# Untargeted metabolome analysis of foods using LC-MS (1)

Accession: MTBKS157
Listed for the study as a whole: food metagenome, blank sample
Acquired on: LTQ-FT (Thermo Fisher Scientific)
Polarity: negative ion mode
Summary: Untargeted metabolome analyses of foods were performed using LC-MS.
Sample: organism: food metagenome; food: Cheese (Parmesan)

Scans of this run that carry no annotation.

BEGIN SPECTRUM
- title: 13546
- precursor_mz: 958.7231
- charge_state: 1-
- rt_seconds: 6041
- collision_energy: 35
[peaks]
ion 378.4410: 53
ion 598.7175: 61
ion 634.6821: 1000
ion 778.5828: 512
ion 796.5733: 869
ion 919.6691: 111
END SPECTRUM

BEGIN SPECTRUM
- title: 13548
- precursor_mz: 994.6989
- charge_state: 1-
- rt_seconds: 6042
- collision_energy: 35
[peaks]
ion 958.5972: 1000
ion 959.5848: 242
END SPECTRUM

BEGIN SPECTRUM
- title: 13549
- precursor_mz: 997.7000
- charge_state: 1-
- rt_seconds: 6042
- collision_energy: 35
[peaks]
ion 796.6370: 41
ion 958.6580: 1000
ion 959.8582: 379
ion 960.6577: 532
ion 961.6970: 74
END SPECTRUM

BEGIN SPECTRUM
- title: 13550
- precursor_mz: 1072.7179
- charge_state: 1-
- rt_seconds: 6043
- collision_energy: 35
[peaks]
ion 446.4035: 534
ion 689.6462: 502
ion 987.6146: 732
ion 995.8152: 772
ion 1024.4197: 774
ion 1054.8818: 1000
ion 1056.7208: 624
END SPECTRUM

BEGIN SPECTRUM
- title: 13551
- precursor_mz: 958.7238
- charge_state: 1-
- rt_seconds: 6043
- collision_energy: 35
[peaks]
ion 353.4096: 322
ion 616.7994: 47
ion 634.6920: 1000
ion 778.5713: 514
ion 796.0842: 49
ion 796.6845: 814
ion 919.6202: 97
END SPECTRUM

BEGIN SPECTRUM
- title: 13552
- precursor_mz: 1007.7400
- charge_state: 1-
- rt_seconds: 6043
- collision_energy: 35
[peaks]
ion 807.8452: 43
ion 945.9841: 45
ion 968.8413: 300
ion 969.6600: 1000
ion 970.8149: 159
ion 971.6892: 445
END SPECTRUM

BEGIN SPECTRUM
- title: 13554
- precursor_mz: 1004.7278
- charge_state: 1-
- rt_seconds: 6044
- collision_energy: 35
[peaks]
ion 806.6156: 45
ion 957.8644: 72
ion 968.6528: 1000
END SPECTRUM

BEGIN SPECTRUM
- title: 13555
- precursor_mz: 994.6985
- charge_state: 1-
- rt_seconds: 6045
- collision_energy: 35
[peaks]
ion 958.6350: 1000
ion 959.6038: 291
END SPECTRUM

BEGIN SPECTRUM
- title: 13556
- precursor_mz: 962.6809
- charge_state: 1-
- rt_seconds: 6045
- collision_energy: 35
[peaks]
ion 394.9186: 308
ion 463.4604: 607
ion 623.8685: 193
ion 636.0529: 258
ion 637.6827: 1000
ion 638.8072: 879
ion 691.8026: 217
ion 729.6495: 170
ion 782.1777: 921
ion 799.6163: 295
ion 882.0817: 145
ion 897.2101: 546
ion 903.2560: 634
ion 944.5131: 803
END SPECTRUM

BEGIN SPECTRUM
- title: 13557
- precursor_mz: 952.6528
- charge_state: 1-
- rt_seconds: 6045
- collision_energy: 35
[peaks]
ion 754.5679: 46
ion 916.0733: 64
ion 916.6777: 1000
END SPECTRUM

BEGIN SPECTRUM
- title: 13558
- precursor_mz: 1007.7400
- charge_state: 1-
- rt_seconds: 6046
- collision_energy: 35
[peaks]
ion 397.3728: 90
ion 452.4071: 65
ion 611.4599: 76
ion 617.3439: 118
ion 645.7297: 85
ion 664.4662: 138
ion 743.2701: 100
ion 789.7600: 97
ion 968.9944: 1000
ion 969.7262: 983
ion 970.7051: 408
ion 971.6824: 814
ion 989.0476: 136
ion 989.9166: 146
END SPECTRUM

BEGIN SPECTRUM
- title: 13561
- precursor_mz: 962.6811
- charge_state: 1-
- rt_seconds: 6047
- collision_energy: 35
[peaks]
ion 421.6529: 138
ion 435.4097: 187
ion 452.6830: 368
ion 464.7285: 220
ion 602.7062: 232
ion 634.9131: 182
ion 636.6167: 185
ion 648.4641: 160
ion 699.8334: 254
ion 797.5126: 179
ion 799.4845: 1000
ion 839.6297: 204
ion 871.9435: 138
ion 917.7599: 206
END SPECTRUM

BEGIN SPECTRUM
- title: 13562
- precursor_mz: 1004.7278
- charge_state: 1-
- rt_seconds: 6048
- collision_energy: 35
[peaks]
ion 542.0579: 63
ion 651.2245: 44
ion 664.3798: 182
ion 968.5530: 1000
ion 970.5889: 590
ion 986.0310: 344
ion 987.3484: 98
ion 988.7322: 250
END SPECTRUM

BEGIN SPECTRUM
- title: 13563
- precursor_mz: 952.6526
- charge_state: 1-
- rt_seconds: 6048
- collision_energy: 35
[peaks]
ion 916.5777: 1000
END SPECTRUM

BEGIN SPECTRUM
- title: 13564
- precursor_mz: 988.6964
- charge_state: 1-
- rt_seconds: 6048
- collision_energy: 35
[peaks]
ion 531.5408: 281
ion 606.8953: 508
ion 650.3752: 394
ion 740.4777: 396
ion 778.7186: 635
ion 814.0355: 279
ion 826.9015: 477
ion 881.7788: 385
ion 884.1335: 1000
ion 910.5134: 409
ion 928.8784: 642
ion 944.0950: 466
ion 950.9152: 463
ion 970.4308: 639
END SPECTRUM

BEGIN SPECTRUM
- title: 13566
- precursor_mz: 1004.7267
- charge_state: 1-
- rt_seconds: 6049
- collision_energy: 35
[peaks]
ion 363.2763: 73
ion 542.3065: 68
ion 654.5157: 46
ion 788.8329: 67
ion 824.9528: 206
ion 842.4913: 44
ion 968.5959: 1000
END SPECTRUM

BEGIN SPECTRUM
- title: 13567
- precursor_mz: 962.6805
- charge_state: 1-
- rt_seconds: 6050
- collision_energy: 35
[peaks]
ion 354.2789: 131
ion 588.9383: 129
ion 634.7674: 184
ion 635.7014: 243
ion 636.7369: 1000
ion 637.7446: 310
ion 678.5184: 134
ion 748.7569: 177
ion 781.5904: 348
ion 796.8171: 276
ion 797.7955: 483
ion 799.6318: 454
ion 856.8261: 140
ion 944.8188: 145
END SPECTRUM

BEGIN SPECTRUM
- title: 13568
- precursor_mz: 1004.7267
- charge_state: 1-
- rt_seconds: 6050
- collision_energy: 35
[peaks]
ion 305.3144: 53
ion 582.3312: 46
ion 664.5916: 69
ion 683.7955: 48
ion 717.9683: 50
ion 726.7944: 57
ion 921.1296: 43
ion 946.1675: 43
ion 960.5220: 50
ion 968.6804: 1000
ion 970.0769: 158
ion 970.8225: 449
ion 986.1074: 199
ion 988.7134: 626
END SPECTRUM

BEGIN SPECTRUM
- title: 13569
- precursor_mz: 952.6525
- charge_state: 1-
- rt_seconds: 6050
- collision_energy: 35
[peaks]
ion 916.5748: 1000
END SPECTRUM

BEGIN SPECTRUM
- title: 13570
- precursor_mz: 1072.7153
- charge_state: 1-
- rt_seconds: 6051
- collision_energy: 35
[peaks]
ion 373.2117: 388
ion 397.1169: 466
ion 613.4261: 570
ion 742.4740: 526
ion 803.6902: 392
ion 906.6104: 451
ion 909.1699: 1000
ion 911.3325: 495
ion 929.6385: 276
ion 984.7319: 185
ion 1012.8009: 464
ion 1055.1650: 318
ion 1057.5593: 230
ion 1059.0925: 392
END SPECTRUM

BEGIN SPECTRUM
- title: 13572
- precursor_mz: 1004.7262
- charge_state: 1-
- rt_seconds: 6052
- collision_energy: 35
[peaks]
ion 285.9453: 65
ion 591.5626: 59
ion 614.8713: 70
ion 664.6381: 128
ion 768.2142: 64
ion 893.0236: 99
ion 946.5371: 61
ion 948.3235: 72
ion 966.2998: 66
ion 968.5686: 483
ion 970.0083: 82
ion 970.7402: 518
ion 986.0210: 152
ion 988.3802: 1000
END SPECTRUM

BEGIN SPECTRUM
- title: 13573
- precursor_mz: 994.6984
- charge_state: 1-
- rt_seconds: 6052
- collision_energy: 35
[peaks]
ion 958.7924: 488
ion 959.6367: 1000
ion 960.6685: 229
END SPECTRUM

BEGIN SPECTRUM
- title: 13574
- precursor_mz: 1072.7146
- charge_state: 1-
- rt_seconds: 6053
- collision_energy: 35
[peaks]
ion 501.5840: 236
ion 706.8435: 301
ion 708.5538: 525
ion 742.4450: 373
ion 819.7037: 479
ion 856.3214: 175
ion 932.0824: 539
ion 942.0557: 576
ion 1026.3994: 747
ion 1055.5507: 1000
ion 1057.7661: 733
END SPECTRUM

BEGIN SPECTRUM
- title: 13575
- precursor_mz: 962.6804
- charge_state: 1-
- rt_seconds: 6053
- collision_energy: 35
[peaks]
ion 387.2892: 201
ion 599.7163: 1000
ion 658.4886: 250
ion 681.3456: 177
ion 692.5019: 331
ion 748.1702: 720
ion 762.7119: 182
ion 780.6314: 146
ion 784.4053: 646
ion 850.9680: 170
ion 894.2578: 171
ion 904.2824: 277
ion 945.6575: 186
ion 946.2884: 375
END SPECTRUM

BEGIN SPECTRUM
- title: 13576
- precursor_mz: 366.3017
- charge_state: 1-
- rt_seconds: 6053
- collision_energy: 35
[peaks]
ion 130.0676: 1000
ion 322.3345: 173
END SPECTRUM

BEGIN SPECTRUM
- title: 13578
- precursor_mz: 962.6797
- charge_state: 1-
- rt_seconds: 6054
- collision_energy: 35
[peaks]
ion 354.3578: 352
ion 637.5784: 352
ion 639.0262: 838
ion 639.7077: 312
ion 780.7092: 345
ion 782.5125: 350
ion 792.6801: 403
ion 800.6796: 360
ion 801.5272: 321
ion 902.9533: 368
ion 919.8741: 455
ion 927.5265: 577
ion 945.1722: 1000
ion 945.9656: 436
END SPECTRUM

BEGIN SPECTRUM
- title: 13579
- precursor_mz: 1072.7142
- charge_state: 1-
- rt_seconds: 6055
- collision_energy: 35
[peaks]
ion 701.1765: 294
ion 742.5603: 430
ion 743.6484: 258
ion 745.3250: 840
ion 819.5122: 708
ion 820.8015: 141
ion 903.2493: 1000
ion 1028.1953: 278
ion 1028.8220: 565
ion 1029.9272: 635
ion 1031.7941: 279
ion 1056.0198: 649
ion 1057.9360: 782
ion 1059.2678: 520
END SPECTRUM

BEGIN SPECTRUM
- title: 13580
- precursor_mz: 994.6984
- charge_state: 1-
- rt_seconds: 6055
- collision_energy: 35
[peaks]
ion 796.6644: 40
ion 958.7610: 472
ion 959.6451: 1000
ion 960.6263: 258
END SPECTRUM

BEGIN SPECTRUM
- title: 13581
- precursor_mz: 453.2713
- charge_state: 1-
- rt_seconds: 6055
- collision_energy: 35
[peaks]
ion 407.3151: 1000
ion 435.3161: 83
END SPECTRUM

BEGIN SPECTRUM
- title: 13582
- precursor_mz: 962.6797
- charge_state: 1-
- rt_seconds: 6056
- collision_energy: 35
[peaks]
ion 603.5357: 847
ion 610.7231: 684
ion 634.9325: 515
ion 704.0144: 1000
ion 712.9365: 383
ion 713.6038: 371
ion 753.9680: 522
ion 816.2094: 854
ion 880.3293: 460
ion 918.0443: 787
ion 927.8986: 493
ion 932.7585: 522
ion 945.8934: 520
ion 947.8562: 680
END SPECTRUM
